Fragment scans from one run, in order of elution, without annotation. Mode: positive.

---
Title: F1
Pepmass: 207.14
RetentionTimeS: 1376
mz_values: [71.9073, 72.9027, 88.9161, 90.8884, 100.9976, 105.0544, 107.0606, 116.9326, 120.9396, 123.0238, 129.0329, 130.8878, 132.9281, 134.9677, 137.0313, 142.9640, 144.9154, 148.9302, 150.8946, 160.8794, 164.9036, 170.8339, 173.7983, 174.9099, 179.0696, 188.9306, 190.0766]
intensity_values: [4, 15, 34, 4, 7, 3, 4, 14, 3, 5, 10, 28, 46, 7, 11, 11, 29, 11, 100, 20, 14, 3, 12, 64, 23, 47, 3]

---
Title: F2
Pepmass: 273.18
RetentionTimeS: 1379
mz_values: [90.9844, 96.9524, 149.0018, 160.8457, 173.1083, 183.0298, 204.7942, 209.0369, 213.2354, 215.0715, 224.0439, 227.0939, 229.0183, 236.9694, 240.9301, 245.0799, 255.0568]
intensity_values: [13, 3, 3, 3, 2, 7, 38, 2, 4, 17, 2, 14, 4, 3, 32, 8, 100]

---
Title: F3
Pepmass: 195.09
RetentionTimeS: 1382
mz_values: [85.0424, 85.9540, 88.9746, 96.8780, 98.9690, 106.9470, 111.0702, 116.8820, 130.9506, 133.0641, 134.9398, 137.8828, 148.9712, 152.0913, 152.9492, 159.0957, 165.0003, 176.9170, 177.8712, 179.7873, 180.8397]
intensity_values: [2, 4, 45, 2, 3, 10, 6, 2, 8, 13, 10, 100, 16, 6, 3, 9, 4, 69, 2, 6, 4]

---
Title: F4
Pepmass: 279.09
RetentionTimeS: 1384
mz_values: [80.9077, 148.8348, 200.8518, 204.7750, 220.9058, 222.8365, 232.7788, 246.9503, 260.9159]
intensity_values: [3, 52, 40, 100, 3, 4, 4, 34, 12]

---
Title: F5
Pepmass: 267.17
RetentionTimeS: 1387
mz_values: [119.1570, 142.9961, 154.9935, 175.0247, 178.9181, 184.9439, 188.9785, 190.0061, 193.1729, 194.9024, 199.0477, 202.9345, 204.9039, 206.0348, 207.0645, 208.9149, 211.1086, 213.0424, 217.1191, 217.9778, 219.2424, 221.0918, 231.2336, 235.0362, 239.0775, 249.0640, 250.8640, 251.7646]
intensity_values: [7, 6, 39, 5, 5, 16, 8, 6, 11, 8, 5, 11, 6, 6, 15, 9, 95, 6, 7, 7, 6, 20, 23, 60, 10, 100, 6, 7]

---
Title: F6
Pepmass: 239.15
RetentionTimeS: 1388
mz_values: [71.9394, 77.9479, 88.9360, 90.9501, 109.0229, 114.0106, 122.9539, 128.0631, 132.8207, 143.1489, 151.1693, 161.0293, 163.1501, 164.8951, 169.0959, 170.8931, 177.0374, 179.9182, 181.1242, 182.0398, 192.0426, 193.0444, 195.0955, 196.9272, 203.0863, 207.0111, 211.2478, 221.0147]
intensity_values: [17, 10, 19, 18, 6, 6, 4, 4, 44, 5, 5, 8, 6, 9, 5, 12, 6, 8, 4, 28, 9, 19, 21, 13, 15, 53, 9, 100]

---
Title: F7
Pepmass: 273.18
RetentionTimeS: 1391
mz_values: [90.9683, 145.1092, 157.0347, 174.9656, 191.2016, 195.2171, 199.1472, 204.9458, 214.9862, 216.9437, 226.8556, 230.9639, 237.0222, 240.9809, 245.0244, 255.0652]
intensity_values: [7, 4, 2, 5, 2, 3, 4, 54, 16, 8, 17, 10, 7, 30, 2, 100]

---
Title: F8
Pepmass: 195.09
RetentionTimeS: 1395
mz_values: [85.0298, 88.8856, 96.9642, 106.9963, 108.9194, 122.9509, 125.0051, 133.0222, 134.9841, 137.8620, 139.0775, 145.0378, 149.0935, 150.8703, 151.8972, 153.0495, 166.9338, 177.0424]
intensity_values: [2, 20, 2, 8, 3, 7, 7, 10, 10, 60, 4, 2, 10, 7, 3, 6, 9, 100]

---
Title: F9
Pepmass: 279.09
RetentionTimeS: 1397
mz_values: [148.8602, 200.9225, 203.8963, 204.7699, 210.7755, 222.9922, 232.9526, 246.9293, 261.1211]
intensity_values: [65, 29, 2, 100, 3, 6, 10, 36, 7]

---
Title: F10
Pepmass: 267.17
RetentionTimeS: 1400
mz_values: [98.9678, 113.0582, 132.8784, 136.8848, 141.0232, 141.8928, 151.0484, 162.9242, 171.0093, 188.9822, 191.0054, 194.1951, 195.0862, 198.8121, 205.1181, 208.1492, 208.9157, 211.0138, 220.9924, 224.9778, 231.2002, 234.9458, 237.0549, 239.1670, 248.9947, 250.7751]
intensity_values: [16, 6, 3, 3, 3, 3, 4, 4, 4, 7, 4, 2, 4, 4, 4, 7, 11, 48, 15, 11, 12, 40, 10, 23, 100, 6]

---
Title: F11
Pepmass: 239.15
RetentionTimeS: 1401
mz_values: [77.9195, 81.0830, 88.9665, 90.9621, 92.0257, 133.0125, 135.1515, 150.8221, 154.9359, 160.8730, 164.9780, 165.9633, 171.1959, 175.1059, 176.8701, 179.0133, 180.8073, 182.1232, 182.9893, 193.1305, 195.0336, 196.1337, 196.9476, 203.0443, 207.0295, 207.7580, 209.1226, 221.1076]
intensity_values: [4, 3, 11, 21, 5, 47, 7, 12, 5, 4, 9, 4, 4, 13, 9, 11, 15, 16, 5, 6, 23, 9, 19, 8, 62, 8, 12, 100]

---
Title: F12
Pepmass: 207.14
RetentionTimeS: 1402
mz_values: [72.0356, 72.9027, 90.9152, 130.8235, 132.8950, 144.9098, 147.0669, 148.9539, 150.8716, 159.9512, 160.9629, 161.8365, 162.9112, 165.0047, 167.0911, 173.8578, 174.8466, 175.8860, 176.9378, 178.0396, 178.8147, 189.0587]
intensity_values: [5, 7, 6, 24, 53, 32, 4, 3, 100, 2, 7, 3, 2, 11, 3, 5, 75, 3, 5, 3, 7, 36]

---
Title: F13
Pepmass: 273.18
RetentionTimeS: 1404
mz_values: [90.9205, 101.1187, 139.1296, 140.8682, 146.9082, 153.1272, 158.9236, 175.1305, 176.8720, 183.1334, 185.1928, 198.9571, 204.7773, 208.9705, 213.0421, 214.9002, 225.1163, 227.0430, 228.1056, 228.7683, 231.1041, 237.1599, 241.0661, 243.0073, 245.0737, 246.2096, 255.0457, 256.0747]
intensity_values: [13, 2, 2, 3, 3, 3, 3, 3, 2, 3, 3, 3, 67, 5, 10, 19, 2, 24, 4, 14, 5, 4, 32, 2, 5, 3, 100, 3]

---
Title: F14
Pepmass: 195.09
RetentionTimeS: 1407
mz_values: [88.9654, 95.0365, 96.9540, 98.9446, 110.8573, 116.9554, 121.0455, 127.0013, 131.0585, 132.9714, 135.0886, 137.9581, 139.1834, 147.1224, 149.0587, 150.8757, 152.9874, 154.0551, 159.0485, 165.1589, 167.0856, 176.9902, 181.1292]
intensity_values: [31, 2, 8, 2, 10, 3, 2, 7, 11, 34, 30, 86, 7, 4, 12, 18, 17, 2, 2, 4, 12, 100, 6]

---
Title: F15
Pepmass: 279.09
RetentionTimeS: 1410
mz_values: [148.8414, 200.8339, 204.7930, 210.9045, 218.9923, 223.0087, 233.0300, 246.9844, 261.0831]
intensity_values: [73, 35, 100, 4, 3, 5, 7, 34, 8]

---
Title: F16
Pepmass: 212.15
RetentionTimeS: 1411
mz_values: [80.9666, 97.0678, 126.0267, 139.1332, 139.9525, 142.0000, 152.1271, 163.1131, 167.0249, 170.0495, 176.9694, 178.8672, 179.9352, 181.8705, 183.9415, 194.0302, 194.8898]
intensity_values: [3, 16, 25, 6, 5, 3, 15, 27, 6, 100, 4, 7, 70, 3, 20, 90, 35]

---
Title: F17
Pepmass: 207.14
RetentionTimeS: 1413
mz_values: [71.8944, 90.8727, 100.9508, 107.0147, 116.9751, 128.9769, 130.9995, 132.8871, 134.0977, 137.0594, 139.0843, 144.9482, 147.0945, 148.8611, 150.9517, 165.0605, 173.8928, 174.8371, 176.8244, 179.0307, 189.0171, 189.9359]
intensity_values: [6, 5, 2, 2, 5, 7, 17, 48, 4, 4, 2, 23, 3, 3, 100, 13, 7, 40, 3, 10, 50, 2]

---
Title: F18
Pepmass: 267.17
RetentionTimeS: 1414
mz_values: [98.9233, 107.0446, 130.9044, 137.0675, 141.9150, 150.9157, 154.9396, 160.9028, 163.1327, 179.8124, 189.2340, 190.0521, 194.9650, 196.9482, 198.8831, 202.8739, 206.0077, 207.0784, 208.9998, 210.9661, 220.9297, 234.8747, 236.1175, 236.9027, 238.9833, 249.0639, 249.9282, 250.8912]
intensity_values: [26, 5, 5, 6, 5, 6, 35, 6, 6, 5, 11, 13, 12, 7, 7, 5, 9, 19, 19, 63, 29, 53, 5, 14, 10, 100, 12, 13]

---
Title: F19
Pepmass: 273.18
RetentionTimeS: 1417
mz_values: [107.1222, 122.8856, 167.1060, 179.0486, 183.2050, 191.1894, 197.7951, 199.0053, 203.1563, 205.0223, 207.0594, 209.1170, 210.8817, 213.0344, 215.1163, 216.8810, 227.0640, 228.1122, 228.9703, 236.7823, 241.0385, 243.0729, 244.9498, 255.0651, 256.0987, 257.9011]
intensity_values: [3, 2, 2, 9, 2, 2, 2, 4, 11, 34, 6, 3, 3, 3, 11, 5, 14, 2, 3, 5, 38, 11, 3, 100, 5, 6]

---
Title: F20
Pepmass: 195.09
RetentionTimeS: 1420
mz_values: [80.9022, 84.9545, 88.9716, 96.8655, 98.9289, 106.9510, 109.9927, 111.0639, 120.9921, 124.9072, 133.1168, 135.0537, 136.0307, 137.9496, 145.0441, 146.8768, 149.0096, 151.0470, 151.8630, 153.0172, 159.1331, 167.1057, 176.9065, 178.0234]
intensity_values: [5, 3, 29, 10, 9, 5, 5, 7, 4, 10, 23, 22, 3, 69, 3, 2, 25, 11, 2, 12, 9, 12, 100, 7]

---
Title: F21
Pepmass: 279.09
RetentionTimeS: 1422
mz_values: [148.8395, 200.9165, 204.2325, 204.8087, 211.0091, 218.7980, 220.8033, 223.0060, 233.0356, 246.8810, 261.0250]
intensity_values: [73, 51, 12, 100, 2, 2, 4, 10, 4, 39, 12]

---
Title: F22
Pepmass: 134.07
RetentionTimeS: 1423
mz_values: [87.9610, 100.9300, 101.9118, 106.0584, 115.9155, 118.8804]
intensity_values: [13, 11, 100, 4, 22, 4]

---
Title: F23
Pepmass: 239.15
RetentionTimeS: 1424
mz_values: [78.0146, 88.9291, 90.8946, 104.9906, 118.8373, 123.0279, 133.0541, 136.9889, 151.1225, 162.9603, 165.0824, 168.9543, 171.0315, 174.9892, 177.1015, 178.9910, 179.9410, 182.1650, 183.0036, 189.1956, 191.0672, 192.9149, 195.0829, 196.9509, 203.1390, 206.9279, 212.0282, 220.9277]
intensity_values: [15, 37, 25, 6, 6, 4, 57, 7, 20, 5, 5, 7, 5, 14, 11, 5, 12, 31, 5, 7, 9, 26, 32, 23, 7, 80, 5, 100]

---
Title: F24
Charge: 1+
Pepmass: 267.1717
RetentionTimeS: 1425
mz_values: [98.8885, 105.1095, 136.9404, 141.0487, 150.9529, 154.9380, 160.9560, 164.9476, 189.0849, 190.0325, 193.2093, 198.7915, 204.7989, 207.0730, 208.9616, 210.8200, 220.9307, 222.2001, 222.8094, 224.9712, 231.2849, 234.9031, 236.9739, 239.1143, 249.0582, 249.8784]
intensity_values: [14, 4, 3, 3, 4, 27, 5, 4, 5, 7, 2, 4, 3, 8, 17, 70, 31, 3, 8, 21, 8, 52, 6, 13, 100, 3]

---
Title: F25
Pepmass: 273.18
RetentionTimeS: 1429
mz_values: [90.8865, 121.1637, 128.8680, 144.9663, 147.0389, 160.9709, 173.0388, 184.8724, 189.0043, 204.8496, 211.0832, 212.9829, 215.0480, 217.1592, 227.1396, 228.8787, 231.1114, 240.8328, 245.1968, 255.0855, 255.8566, 258.1098, 258.8283]
intensity_values: [19, 3, 6, 2, 4, 4, 7, 5, 4, 70, 6, 7, 24, 5, 18, 3, 9, 32, 3, 100, 2, 2, 3]

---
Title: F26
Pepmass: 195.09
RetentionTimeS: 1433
mz_values: [70.0480, 81.9693, 89.0174, 90.9512, 96.9503, 106.9931, 116.9582, 122.9953, 133.0351, 135.0894, 135.8741, 136.8507, 137.8788, 148.8782, 150.9050, 159.1164, 161.7981, 166.8971, 176.9579, 177.9357]
intensity_values: [2, 2, 36, 2, 9, 3, 4, 6, 30, 19, 5, 6, 100, 29, 4, 2, 2, 10, 90, 5]

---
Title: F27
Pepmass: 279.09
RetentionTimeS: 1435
mz_values: [148.8335, 200.8832, 203.8180, 204.8028, 210.8602, 222.9855, 232.9951, 246.9886, 260.8907]
intensity_values: [63, 34, 2, 100, 2, 7, 8, 26, 8]

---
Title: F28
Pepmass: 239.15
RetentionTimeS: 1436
mz_values: [78.0050, 88.9471, 90.9379, 107.0329, 109.0010, 119.0418, 124.8783, 126.0018, 133.0241, 149.0760, 151.1187, 157.1387, 163.0187, 165.1003, 177.0300, 177.8706, 178.9486, 181.0281, 181.9719, 183.0228, 192.0139, 192.9671, 194.9109, 196.9246, 202.9700, 206.8880, 210.9861, 221.0423]
intensity_values: [6, 24, 26, 4, 7, 8, 4, 7, 25, 10, 13, 12, 6, 12, 18, 5, 15, 5, 53, 17, 9, 37, 42, 6, 14, 75, 20, 100]

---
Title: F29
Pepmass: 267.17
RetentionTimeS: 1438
mz_values: [98.8564, 118.8690, 126.8465, 133.0090, 136.9640, 144.8738, 146.9238, 154.9889, 175.1591, 190.0628, 208.8102, 211.0743, 220.9978, 223.2056, 234.9313, 239.1643, 249.0412, 250.0548]
intensity_values: [18, 3, 4, 9, 7, 3, 4, 24, 7, 6, 8, 54, 13, 2, 57, 4, 100, 20]

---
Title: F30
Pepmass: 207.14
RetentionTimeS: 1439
mz_values: [71.8921, 80.8825, 88.8771, 90.8636, 101.0943, 116.9299, 128.9993, 131.0000, 133.0295, 133.9448, 136.9211, 145.0505, 147.0166, 148.8792, 150.9662, 161.1084, 163.1667, 165.0139, 173.9518, 174.9165, 179.0894, 188.9804, 192.0028, 192.7947]
intensity_values: [6, 8, 38, 6, 6, 4, 8, 21, 76, 2, 5, 49, 8, 7, 100, 11, 5, 14, 6, 98, 14, 43, 5, 2]

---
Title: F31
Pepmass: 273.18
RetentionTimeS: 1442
mz_values: [90.8823, 118.1140, 147.1405, 149.0211, 151.0006, 172.9112, 183.0149, 203.0744, 204.9730, 209.0990, 213.2122, 215.0285, 226.8736, 240.9318, 255.0602, 257.9536]
intensity_values: [7, 4, 2, 5, 8, 6, 6, 4, 48, 4, 2, 10, 13, 45, 100, 7]

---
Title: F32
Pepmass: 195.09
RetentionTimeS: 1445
mz_values: [88.9332, 93.0375, 96.8718, 106.8771, 120.8467, 123.0103, 124.0338, 126.8690, 131.0199, 132.8808, 134.8555, 136.0688, 137.8863, 144.8771, 148.8663, 151.0109, 153.0386, 154.1099, 159.1214, 166.9464, 176.9901]
intensity_values: [22, 4, 4, 10, 6, 4, 5, 2, 3, 48, 8, 9, 99, 2, 29, 7, 13, 3, 6, 4, 100]

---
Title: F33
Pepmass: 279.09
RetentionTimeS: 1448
mz_values: [148.8999, 200.9603, 204.0293, 210.8705, 223.1123, 232.9228, 246.9441, 261.1649]
intensity_values: [100, 47, 10, 3, 10, 11, 46, 17]

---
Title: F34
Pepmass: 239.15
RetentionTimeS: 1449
mz_values: [77.9531, 89.0127, 110.9949, 118.8338, 120.8372, 124.9018, 133.0422, 134.8661, 148.0248, 151.0735, 163.0253, 165.0015, 170.8696, 175.0299, 179.0819, 179.7904, 181.0864, 182.2012, 191.9173, 192.9453, 194.9319, 197.0275, 202.8650, 206.8940, 208.9903, 211.2201, 221.0065, 221.9507]
intensity_values: [8, 26, 8, 7, 7, 6, 63, 6, 4, 6, 4, 13, 11, 4, 4, 4, 5, 22, 7, 27, 40, 10, 25, 100, 19, 9, 85, 20]

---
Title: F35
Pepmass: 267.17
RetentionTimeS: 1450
mz_values: [85.9040, 98.9141, 113.1489, 114.8940, 116.9819, 126.9095, 132.8382, 151.1225, 154.8937, 177.0383, 183.0563, 189.1530, 189.8957, 204.9112, 205.9496, 206.9963, 209.1097, 210.9579, 220.8407, 223.9605, 225.0098, 231.1484, 234.9003, 239.1937, 249.1133, 250.2567, 250.8992, 253.0835]
intensity_values: [5, 19, 6, 8, 8, 4, 8, 4, 29, 9, 11, 13, 7, 8, 4, 15, 13, 72, 31, 5, 7, 12, 52, 20, 100, 5, 7, 5]

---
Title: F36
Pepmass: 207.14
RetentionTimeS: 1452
mz_values: [71.9511, 72.9949, 82.8946, 88.9454, 90.9291, 100.9721, 108.9068, 116.0850, 116.9107, 129.0380, 131.0230, 132.0164, 132.8830, 136.9590, 144.9533, 147.0847, 149.0231, 151.0522, 156.8680, 160.9182, 164.9488, 173.9092, 174.7878, 176.8388, 178.9979, 189.0439]
intensity_values: [8, 7, 3, 31, 5, 4, 6, 3, 13, 6, 18, 4, 54, 3, 52, 5, 7, 100, 3, 2, 8, 5, 49, 3, 7, 41]

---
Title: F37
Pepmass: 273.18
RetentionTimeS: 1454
mz_values: [90.8694, 109.0482, 152.9411, 157.0368, 163.8726, 179.0433, 184.9171, 189.1110, 200.1382, 203.0410, 204.8564, 212.9220, 214.9988, 218.9243, 227.1723, 235.2900, 240.9537, 245.0736, 253.2776, 255.0752, 267.9092]
intensity_values: [7, 2, 2, 2, 2, 4, 6, 2, 9, 5, 36, 6, 9, 4, 13, 4, 38, 4, 3, 100, 6]

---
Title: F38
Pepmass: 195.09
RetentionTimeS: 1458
mz_values: [80.9144, 88.9106, 110.8532, 125.0161, 130.8644, 133.1013, 135.0264, 137.8763, 148.9484, 150.0123, 151.0417, 152.9673, 162.7969, 167.0474, 177.0031]
intensity_values: [4, 12, 3, 2, 4, 12, 4, 30, 10, 2, 7, 5, 100, 9, 32]

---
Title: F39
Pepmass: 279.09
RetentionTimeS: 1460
mz_values: [80.9090, 148.8414, 200.9140, 204.1161, 204.8217, 219.2193, 222.9058, 233.0535, 243.0883, 247.0750, 261.0490]
intensity_values: [2, 77, 29, 10, 100, 2, 6, 8, 2, 26, 6]

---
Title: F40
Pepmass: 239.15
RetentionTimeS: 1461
mz_values: [78.0321, 81.0675, 88.9972, 118.8828, 125.8813, 132.9840, 142.9510, 151.0134, 155.8679, 156.9831, 163.0868, 167.0787, 176.9049, 179.0994, 179.8877, 180.9222, 182.0914, 192.9773, 195.0296, 196.0836, 196.7635, 203.0434, 207.0657, 208.1370, 211.1265, 221.0801, 222.0923, 224.0519]
intensity_values: [15, 7, 13, 4, 3, 48, 5, 23, 7, 8, 7, 6, 8, 9, 7, 14, 41, 52, 35, 10, 19, 10, 79, 6, 15, 100, 11, 11]

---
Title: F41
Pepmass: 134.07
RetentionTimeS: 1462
mz_values: [73.8857, 87.9200, 89.0968, 100.9768, 101.9408, 116.9698]
intensity_values: [3, 4, 12, 8, 100, 3]

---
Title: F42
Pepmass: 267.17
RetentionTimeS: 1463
mz_values: [78.9432, 98.8772, 154.8173, 162.9448, 164.9993, 178.8852, 182.0704, 182.9264, 185.1464, 188.9475, 190.0843, 198.9968, 201.0671, 203.1077, 204.1723, 207.1129, 209.0321, 210.9090, 212.8672, 216.9574, 220.8562, 223.2253, 225.0590, 230.9549, 235.0776, 238.8028, 249.0385, 250.0584]
intensity_values: [3, 18, 21, 4, 5, 8, 6, 3, 5, 3, 13, 9, 5, 10, 5, 3, 9, 60, 4, 17, 28, 7, 18, 10, 38, 6, 100, 10]

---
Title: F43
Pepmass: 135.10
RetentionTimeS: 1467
mz_values: [78.9683, 88.9584, 89.9675, 90.9548, 101.9517, 107.0242, 120.8333]
intensity_values: [18, 13, 27, 43, 43, 100, 9]

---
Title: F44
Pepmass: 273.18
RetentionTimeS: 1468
mz_values: [90.8943, 97.0364, 125.9619, 161.1164, 165.1224, 171.2028, 171.9497, 174.8677, 196.9471, 200.0518, 201.9172, 202.9730, 204.8560, 213.0313, 214.8771, 216.0500, 217.1012, 218.0417, 224.9422, 227.0331, 231.1375, 236.0344, 237.2848, 241.0616, 244.8708, 255.1202, 255.9578]
intensity_values: [18, 3, 5, 3, 4, 5, 3, 3, 3, 3, 5, 4, 77, 4, 30, 2, 5, 4, 3, 40, 9, 3, 2, 42, 19, 100, 6]

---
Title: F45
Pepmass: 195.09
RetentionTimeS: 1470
mz_values: [96.9501, 116.8606, 124.9662, 130.9183, 133.0860, 135.0476, 135.9053, 137.0359, 137.9243, 138.9529, 148.8934, 151.0345, 152.8412, 159.0663, 164.8491, 167.1480, 176.9483, 177.9854]
intensity_values: [2, 11, 7, 6, 20, 8, 4, 3, 80, 6, 16, 4, 5, 4, 6, 4, 100, 3]

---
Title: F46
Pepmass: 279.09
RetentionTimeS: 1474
mz_values: [148.8552, 200.8535, 204.1117, 204.8008, 218.9976, 220.8683, 223.0267, 233.0469, 246.8601, 261.2017]
intensity_values: [75, 30, 8, 100, 3, 4, 5, 7, 31, 5]

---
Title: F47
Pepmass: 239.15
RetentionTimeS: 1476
mz_values: [71.9868, 88.9146, 90.8678, 123.9463, 126.0501, 128.1205, 132.9941, 147.0488, 150.9881, 162.9741, 164.9210, 166.0527, 170.8967, 176.8549, 179.0677, 181.1249, 182.0367, 189.0549, 193.8663, 194.8535, 195.9035, 196.9916, 206.9629, 209.0370, 210.9509, 221.0203, 222.1495, 225.1107]
intensity_values: [11, 32, 38, 5, 3, 5, 60, 12, 5, 4, 16, 3, 7, 19, 19, 8, 43, 5, 5, 42, 13, 10, 56, 5, 4, 100, 6, 3]

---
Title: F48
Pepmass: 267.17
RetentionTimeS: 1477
mz_values: [98.9415, 109.1198, 148.9287, 150.8673, 154.9150, 161.1781, 163.0442, 165.9603, 176.9796, 179.1775, 182.0767, 185.1161, 189.9482, 193.1125, 199.0871, 203.0172, 205.1284, 207.0531, 209.0905, 211.0065, 218.8587, 221.1193, 223.0473, 224.8909, 231.1487, 234.7875, 239.2503, 249.1109]
intensity_values: [18, 5, 8, 3, 31, 5, 3, 2, 5, 4, 3, 3, 3, 2, 4, 4, 3, 14, 37, 59, 2, 16, 7, 11, 14, 40, 10, 100]

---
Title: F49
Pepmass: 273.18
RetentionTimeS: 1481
mz_values: [90.8765, 147.8892, 148.9366, 157.0449, 157.9512, 162.8968, 181.1288, 188.9566, 191.1160, 197.0953, 198.9035, 199.8478, 202.8691, 204.8825, 212.0854, 212.9507, 215.1678, 226.8947, 228.0424, 228.9233, 234.8631, 237.1581, 240.9629, 242.1950, 243.1083, 245.0614, 255.0191, 256.2437]
intensity_values: [19, 4, 7, 5, 5, 5, 6, 6, 3, 9, 6, 11, 3, 92, 9, 12, 7, 56, 4, 12, 5, 8, 100, 4, 5, 15, 96, 8]

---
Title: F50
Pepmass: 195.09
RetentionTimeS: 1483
mz_values: [83.0953, 88.9160, 97.0007, 110.8864, 116.8685, 122.9410, 130.8608, 132.9517, 135.0229, 136.0170, 137.9678, 149.0526, 151.0118, 152.1237, 152.9404, 154.0917, 158.9409, 167.0687, 176.9419, 178.0438]
intensity_values: [5, 32, 8, 3, 4, 2, 12, 24, 18, 9, 100, 9, 6, 2, 17, 5, 3, 10, 79, 3]

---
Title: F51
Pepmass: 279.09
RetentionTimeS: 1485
mz_values: [148.8719, 200.9060, 203.7937, 204.7922, 210.8619, 219.0334, 221.1083, 223.1245, 233.0407, 246.9380, 261.0872]
intensity_values: [68, 33, 3, 100, 5, 2, 2, 3, 6, 30, 9]

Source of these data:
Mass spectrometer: LTQ Orbitrap XL
Study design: Non-target screening of polar organic contaminants in Swiss wastewater effluent using high resolution MS/MS.
Preparation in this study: LC-HRMS/MS on LTQ Orbitrap XL, positive electrospray ionization mode.
Method: positive mode, LTQ Orbitrap XL
Material: wastewater effluent
Dataset: Characterising Swiss Wastewater with HR-MS/MS 2014
Keywords: Wastewater effluent
